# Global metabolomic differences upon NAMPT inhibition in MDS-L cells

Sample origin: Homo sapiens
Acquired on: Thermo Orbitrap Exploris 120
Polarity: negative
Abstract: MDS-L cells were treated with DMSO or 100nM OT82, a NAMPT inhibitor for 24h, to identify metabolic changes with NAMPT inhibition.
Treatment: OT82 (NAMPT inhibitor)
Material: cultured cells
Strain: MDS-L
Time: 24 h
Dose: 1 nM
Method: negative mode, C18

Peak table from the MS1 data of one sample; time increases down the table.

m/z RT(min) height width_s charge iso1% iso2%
279.164 3.27 5.7e4 4 - - -
303.109 3.27 4.2e4 14 - - -
157.872 3.27 3.6e4 9 - - -
145.087 3.27 3.6e4 4 - - -
850.491 3.27 3.4e4 6 1 69 -
201.040 3.27 3.3e4 8 - - -
285.135 3.27 3.0e4 4 - - -
233.103 3.27 3.0e4 2 - - -
539.326 3.27 2.8e4 3 - - -
137.024 3.27 2.8e4 2 - - -
169.087 3.28 3.4e4 6 - - -
99.045 3.28 3.7e4 7 - - -
417.322 3.28 2.9e5 3 1 33 -
393.278 3.28 1.6e5 2 - - -
257.067 3.28 4.6e4 7 - - -
158.912 3.28 4.3e4 4 - - -
403.306 3.28 4.2e4 4 - - -
243.160 3.28 4.1e4 3 - - -
162.866 3.28 3.6e4 5 - - -
184.916 3.28 2.9e4 2 - - -
211.061 3.28 2.9e4 2 - - -
289.093 3.28 2.9e4 3 - - -
116.972 3.29 1.3e5 6 - - -
395.275 3.29 5.8e4 4 - - -
102.957 3.29 4.1e4 10 - - -
289.129 3.29 4.1e4 14 - - -
128.933 3.29 3.3e4 6 - - -
333.280 3.30 8.7e4 2 1 24 -
146.962 3.30 7.7e4 4 - - -
199.170 3.31 3.3e4 4 - - -
239.060 3.31 2.9e4 2 - - -
171.832 3.31 5.6e4 5 - - -
116.952 3.31 4.9e4 5 - - -
354.204 3.32 4.1e4 2 - - -
788.544 3.32 3.8e4 6 - - -
158.912 3.32 3.8e4 1 - - -
215.859 3.32 3.6e4 4 - - -
166.023 3.32 3.5e4 3 - - -
156.945 3.32 3.5e5 11 - - -
218.852 3.32 1.3e5 16 - - -
119.947 3.32 1.2e5 47 - - -
513.355 3.32 3.7e4 4 - - -
253.217 3.32 3.4e4 5 - - -
182.989 3.32 3.2e4 3 - - -
100.004 3.32 2.9e4 3 - - -
351.252 3.32 2.7e4 3 - - -
599.544 3.32 8.0e4 3 1 32 -
513.366 3.32 4.0e4 5 - - -
479.394 3.32 3.2e4 3 - - -
459.351 3.32 3.2e4 7 - - -
79.018 3.32 3.0e4 11 - - -
95.952 3.33 4.6e4 6 - - -
116.964 3.33 4.1e4 3 - - -
116.947 3.33 3.7e4 2 - - -
121.039 3.33 3.1e4 3 - - -
248.582 3.33 8.5e4 4 - - -
764.523 3.33 3.9e4 2 - - -
144.924 3.33 3.9e4 2 - - -
199.851 3.33 3.6e4 7 - - -
680.478 3.33 3.4e4 17 - - -
66.018 3.33 3.3e4 6 - - -
257.176 3.33 3.2e4 5 - - -
173.118 3.33 3.2e4 3 - - -
347.094 3.33 2.9e4 4 - - -
313.175 3.33 2.8e4 3 - - -
185.046 3.34 3.9e4 8 - - -
96.009 3.34 3.7e4 9 - - -
303.145 3.34 3.3e4 4 - - -
836.538 3.34 3.1e4 1 - - -
227.129 3.34 2.7e4 6 - - -
161.022 3.34 2.7e4 4 - - -
147.019 3.34 4.4e4 13 - - -
417.211 3.34 3.6e4 3 - - -
348.203 3.34 3.3e4 4 - - -
329.124 3.34 3.0e4 2 - - -
531.065 3.35 4.8e4 2 - - -
71.014 3.35 4.1e4 5 - - -
594.220 3.35 2.8e4 2 - - -
158.975 3.35 6.0e4 3 - - -
586.531 3.35 3.2e4 2 - - -
317.124 3.35 3.1e4 7 - - -
470.261 3.35 2.9e4 4 - - -
137.987 3.36 4.2e4 5 - - -
137.024 3.36 3.5e4 5 - - -
163.040 3.36 4.5e4 4 - - -
116.946 3.36 4.1e4 5 - - -
679.316 3.36 3.0e4 1 - - -
99.926 3.37 3.5e5 4 - - -
115.921 3.37 7.3e4 22 - - -
299.114 3.37 2.8e4 2 - - -
257.139 3.37 4.1e4 11 - - -
145.087 3.37 3.9e4 4 - - -
116.963 3.37 3.6e4 2 - - -
759.509 3.37 3.6e4 14 - - -
83.050 3.37 3.2e4 4 - - -
571.326 3.37 3.1e4 5 - - -
255.197 3.37 3.1e4 4 - - -
793.579 3.37 3.0e4 5 - - -
215.129 3.37 2.9e4 6 - - -
122.976 3.38 4.1e4 19 - - -
331.140 3.38 4.1e4 5 - - -
96.020 3.38 3.7e4 2 - - -
285.098 3.38 3.5e4 14 - - -
165.056 3.38 3.1e4 3 - - -
295.264 3.38 1.6e5 3 1 23 -
134.047 3.38 4.3e4 4 - - -
213.113 3.38 3.1e4 5 - - -
184.916 3.38 2.9e4 8 - - -
173.118 3.38 2.7e4 1 - - -
172.958 3.38 2.7e4 2 - - -
351.221 3.39 3.5e4 2 - - -
116.949 3.39 3.4e4 3 - - -
116.910 3.39 3.3e4 3 - - -
122.024 3.39 3.1e4 4 - - -
82.029 3.39 3.9e4 12 - - -
138.890 3.39 3.7e4 8 - - -
116.896 3.39 3.6e4 13 - - -
121.016 3.39 2.9e4 7 - - -
116.035 3.39 2.8e4 1 - - -
764.523 3.40 3.9e4 9 - - -
259.865 3.40 3.3e4 5 - - -
677.449 3.40 3.1e4 2 - - -
145.027 3.40 3.5e4 6 - - -
180.034 3.41 1.3e5 15 - - -
212.911 3.41 4.1e4 10 - - -
229.145 3.41 2.8e4 5 - - -
816.576 3.41 2.8e4 5 - - -
403.289 3.41 2.8e4 2 - - -
269.212 3.41 2.7e4 2 - - -
201.906 3.41 2.3e5 41 - - -
288.778 3.41 4.4e4 9 - - -
354.204 3.41 4.3e4 13 - - -
618.484 3.41 3.5e4 3 - - -
231.051 3.41 2.7e4 2 - - -
320.190 3.41 2.7e4 4 - - -
99.926 3.41 3.4e5 5 - - -
130.957 3.41 4.6e4 4 - - -
377.299 3.41 4.3e4 14 - - -
155.071 3.41 3.9e4 4 - - -
297.244 3.41 3.8e4 4 - - -
202.906 3.41 3.7e4 4 - - -
95.025 3.41 3.6e4 2 - - -
239.060 3.41 3.4e4 5 - - -
586.532 3.41 3.2e4 3 - - -
202.970 3.41 3.0e4 4 - - -
551.363 3.41 2.9e4 5 - - -
279.127 3.41 2.7e4 3 - - -
889.578 3.42 3.9e4 13 - - -
117.020 3.42 3.6e4 8 - - -
257.176 3.42 3.0e4 4 - - -
83.025 3.43 2.0e5 1 - - -
201.957 3.43 1.9e5 18 - - -
116.911 3.43 4.4e4 9 - - -
134.047 3.43 3.4e4 2 - - -
392.317 3.43 5.0e4 6 - - -
116.946 3.43 4.3e4 4 - - -
137.987 3.43 3.9e4 2 - - -
79.030 3.43 3.2e4 3 - - -
215.129 3.43 3.0e4 2 - - -
837.487 3.43 2.9e4 2 - - -
677.550 3.44 1.2e5 13 - - -
116.972 3.44 1.0e5 4 - - -
487.268 3.44 5.1e4 2 - - -
241.996 3.44 4.7e4 5 - - -
719.487 3.44 3.7e4 2 - - -
84.009 3.44 3.4e4 5 - - -
243.160 3.44 2.9e4 2 - - -
275.114 3.44 2.8e4 2 - - -
163.040 3.44 6.3e4 7 - - -
116.905 3.44 3.8e4 9 - - -
207.012 3.44 3.0e4 9 - - -
425.110 3.44 3.0e4 3 - - -
653.459 3.45 6.4e4 5 1 43 -
538.377 3.45 4.1e4 9 - - -
373.297 3.45 3.6e4 2 - - -
162.866 3.45 3.1e4 2 - - -
211.988 3.45 3.0e4 6 - - -
317.779 3.45 2.7e4 1 - - -
313.129 3.45 2.7e4 1 - - -
221.067 3.45 3.5e4 4 - - -
411.094 3.45 3.2e4 2 - - -
136.991 3.45 3.2e4 15 - - -
366.222 3.46 6.6e4 4 - - -
207.106 3.46 3.3e4 7 - - -
745.502 3.46 6.2e4 15 - - -
156.997 3.46 5.1e4 9 - - -
121.944 3.46 5.4e4 11 - - -
217.857 3.46 2.9e4 3 - - -
535.403 3.47 6.6e4 6 - - -
625.560 3.47 4.5e4 3 - - -
159.919 3.47 5.3e4 17 - - -
171.832 3.47 4.4e4 7 - - -
807.503 3.47 3.9e4 7 - - -
157.886 3.47 3.0e4 2 - - -
487.268 3.47 2.8e4 7 - - -
137.987 3.47 2.7e4 1 - - -
141.924 3.48 4.6e4 11 - - -
259.865 3.48 4.6e4 2 - - -
269.212 3.48 2.8e4 3 - - -
136.893 3.48 5.5e4 3 - - -
69.009 3.48 3.9e4 7 - - -
116.911 3.48 3.5e4 4 - - -
391.252 3.48 3.4e4 3 - - -
128.942 3.48 3.4e4 4 - - -
199.170 3.48 3.4e4 2 - - -
836.539 3.48 3.2e4 5 - - -
247.082 3.48 3.0e4 2 - - -
97.931 3.48 2.9e4 10 - - -
179.035 3.49 4.6e4 11 - - -
171.030 3.49 4.2e4 21 - - -
116.963 3.49 3.8e4 9 - - -
181.014 3.49 3.4e4 5 - - -
299.114 3.49 3.1e4 1 - - -
655.456 3.49 3.0e4 9 - - -
116.972 3.49 9.4e4 2 - - -
385.311 3.49 3.5e4 3 - - -
168.034 3.49 3.0e4 4 - - -
137.024 3.49 2.9e4 5 - - -
158.082 3.49 2.8e4 2 - - -
369.301 3.50 6.9e4 4 - - -
157.872 3.50 4.1e4 9 - - -
857.518 3.50 3.7e4 2 - - -
399.975 3.50 3.2e4 4 - - -
134.047 3.50 2.8e4 5 - - -
221.082 3.50 4.9e4 12 - - -
321.211 3.50 4.9e4 3 - - -
122.024 3.50 4.0e4 7 - - -
158.912 3.50 6.0e4 8 - - -
116.951 3.50 4.3e4 4 - - -
299.149 3.50 4.0e4 16 - - -
748.528 3.50 3.6e4 6 - - -
865.573 3.50 3.6e4 5 - - -
315.145 3.50 3.0e4 4 - - -
162.914 3.51 1.2e5 24 - - -
441.253 3.51 4.7e4 8 - - -
301.129 3.51 3.5e4 15 - - -
128.933 3.51 3.5e4 11 - - -
222.121 3.51 3.2e4 8 - - -
96.009 3.51 3.1e4 5 - - -
275.113 3.51 2.8e4 2 - - -
536.406 3.51 2.7e4 4 - - -
116.907 3.51 4.1e4 12 - - -
225.113 3.51 3.9e4 5 - - -
98.025 3.52 4.1e4 18 - - -
285.098 3.52 3.6e4 5 - - -
211.060 3.52 2.8e4 2 - - -
678.552 3.52 6.7e4 8 - - -
177.913 3.52 4.1e4 14 - - -
213.113 3.52 3.6e4 6 - - -
73.030 3.52 3.1e4 15 - - -
201.040 3.52 3.0e4 6 - - -
249.153 3.52 3.0e4 4 - - -
654.462 3.52 3.0e4 3 - - -
231.051 3.52 2.9e4 5 - - -
96.020 3.52 2.8e4 7 - - -
257.067 3.53 3.6e4 6 - - -
331.140 3.53 3.5e4 8 - - -
145.039 3.53 3.0e4 12 - - -
175.887 3.53 2.8e4 3 - - -
241.075 3.53 4.3e4 3 - - -
513.355 3.53 3.7e4 6 - - -
202.906 3.53 2.7e4 7 - - -
116.972 3.54 1.4e5 11 - - -
297.244 3.54 3.8e4 6 - - -
253.217 3.54 3.4e4 7 - - -
137.987 3.54 3.4e4 4 - - -
247.082 3.54 3.3e4 6 - - -
155.071 3.54 3.0e4 7 - - -
136.991 3.54 2.7e4 5 - - -
511.369 3.54 3.8e4 3 - - -
862.553 3.54 3.5e4 7 - - -
836.539 3.54 3.4e4 4 - - -
731.436 3.54 3.2e4 1 - - -
317.124 3.54 3.2e4 6 - - -
166.023 3.54 2.8e4 4 - - -
468.290 3.55 3.1e4 9 - - -
618.484 3.55 2.9e4 6 - - -
149.945 3.55 2.8e4 3 - - -
157.051 3.55 9.0e4 6 - - -
816.576 3.55 3.3e4 4 - - -
211.134 3.55 2.7e4 2 - - -
145.027 3.55 5.0e4 8 - - -
135.945 3.55 4.3e4 3 - - -
719.487 3.55 4.3e4 4 - - -
161.022 3.55 2.7e4 11 - - -
94.925 3.56 6.2e4 25 - - -
171.832 3.56 6.2e4 6 - - -
115.004 3.56 4.0e4 5 - - -
107.923 3.56 3.3e4 2 - - -
345.155 3.56 3.2e4 5 - - -
321.210 3.56 3.1e4 2 - - -
300.098 3.56 3.1e4 4 - - -
160.868 3.56 5.8e4 2 - - -
276.058 3.56 3.6e4 7 - - -
760.511 3.56 3.6e4 10 - - -
257.139 3.56 3.4e4 8 - - -
501.110 3.56 3.3e4 6 - - -
116.963 3.56 3.2e4 10 - - -
145.087 3.56 2.8e4 2 - - -
68.014 3.57 5.3e4 2 - - -
85.004 3.57 4.6e4 10 - - -
116.964 3.57 4.5e4 7 - - -
116.945 3.57 4.3e4 6 - - -
470.261 3.57 4.0e4 4 - - -
116.911 3.57 3.7e4 4 - - -
121.016 3.57 3.3e4 3 - - -
75.009 3.57 3.2e4 5 - - -
909.549 3.57 3.0e4 5 - - -
201.040 3.57 2.7e4 1 - - -
344.174 3.57 5.0e4 6 - - -
403.325 3.57 4.8e4 3 - - -
679.547 3.57 4.6e4 4 - - -
189.077 3.57 3.0e4 2 - - -
92.928 3.58 9.4e4 25 - - -
194.906 3.58 8.8e4 4 - - -
223.020 3.58 4.7e4 6 - - -
834.522 3.58 4.4e4 9 - - -
199.851 3.58 3.8e4 8 - - -
285.098 3.58 3.3e4 2 - - -
162.866 3.58 3.2e4 4 - - -
99.045 3.58 3.0e4 8 - - -
137.024 3.58 2.8e4 3 - - -
271.082 3.58 2.8e4 4 - - -
157.872 3.58 2.7e4 5 - - -
425.185 3.59 1.0e5 11 - - -
366.222 3.59 9.1e4 9 - - -
421.148 3.59 6.5e4 7 - - -
446.170 3.59 6.0e4 11 - - -
677.448 3.59 4.5e4 3 - - -
570.331 3.59 3.1e4 4 - - -
71.014 3.59 2.9e4 5 - - -
269.249 3.59 2.8e4 3 - - -
79.018 3.59 2.8e4 1 - - -
116.914 3.59 6.4e4 1 - - -
347.094 3.59 3.6e4 7 - - -
160.912 3.60 4.8e4 18 - - -
82.029 3.60 3.1e4 7 - - -
212.911 3.60 3.0e4 3 - - -
759.509 3.61 5.8e4 2 - - -
399.975 3.61 4.2e4 5 - - -
122.024 3.61 3.5e4 4 - - -
202.907 3.61 3.0e4 2 - - -
343.171 3.61 2.3e5 22 - - -
467.287 3.61 1.4e5 11 - - -
259.865 3.61 4.7e4 8 - - -
168.034 3.61 4.4e4 3 - - -
202.958 3.61 4.0e4 2 - - -
748.528 3.61 3.7e4 4 - - -
671.298 3.61 3.5e4 7 - - -
289.129 3.61 3.3e4 6 - - -
117.019 3.61 3.2e4 7 - - -
913.581 3.61 3.1e4 2 - - -
159.942 3.62 2.7e5 13 - - -
116.972 3.62 1.0e5 3 - - -
171.832 3.62 7.2e4 5 - - -
155.866 3.62 7.1e4 8 - - -
222.121 3.62 3.4e4 4 - - -
218.852 3.62 2.8e5 11 1 16 -
525.201 3.62 7.0e4 12 - - -
185.118 3.62 5.6e4 2 - - -
289.093 3.62 5.3e4 2 - - -
113.061 3.62 4.5e4 11 - - -
183.066 3.62 3.9e4 6 - - -
248.973 3.62 3.5e4 2 - - -
367.215 3.63 5.4e4 2 - - -
877.509 3.63 3.8e4 5 - - -
272.794 3.63 3.5e4 2 - - -
189.077 3.63 2.8e4 1 - - -
589.469 3.63 6.9e4 4 - - -
116.963 3.63 5.9e4 5 - - -
270.797 3.63 5.9e4 9 - - -
227.074 3.63 5.3e4 9 - - -
371.138 3.63 4.8e4 5 - - -
314.785 3.63 4.3e4 11 - - -
311.981 3.64 5.5e4 11 - - -
116.903 3.64 3.6e4 7 - - -
166.023 3.64 3.3e4 2 - - -
445.372 3.64 2.0e5 3 1 36 -
341.223 3.64 1.1e5 3 - - -
567.536 3.64 1.0e5 2 - - -
351.252 3.64 8.5e4 4 - - -
568.539 3.64 7.2e4 2 - - -
329.270 3.64 6.7e4 4 - - -
115.921 3.64 6.4e4 3 - - -
207.106 3.64 4.6e4 8 - - -
115.004 3.64 4.3e4 6 - - -
669.298 3.64 2.0e5 11 - - -
419.151 3.64 1.4e5 9 - - -
443.242 3.64 8.1e4 15 - - -
171.832 3.64 7.9e4 4 - - -
344.886 3.64 6.1e4 8 - - -
429.213 3.64 5.4e4 3 - - -
381.241 3.64 4.7e4 1 - - -
185.046 3.64 4.4e4 12 - - -
590.471 3.64 3.6e4 2 - - -
345.883 3.65 1.5e5 9 - - -
589.518 3.65 1.4e5 2 1 29 -
523.349 3.65 1.2e5 3 - - -
138.890 3.65 6.3e4 5 - - -
235.820 3.65 5.0e4 6 - - -
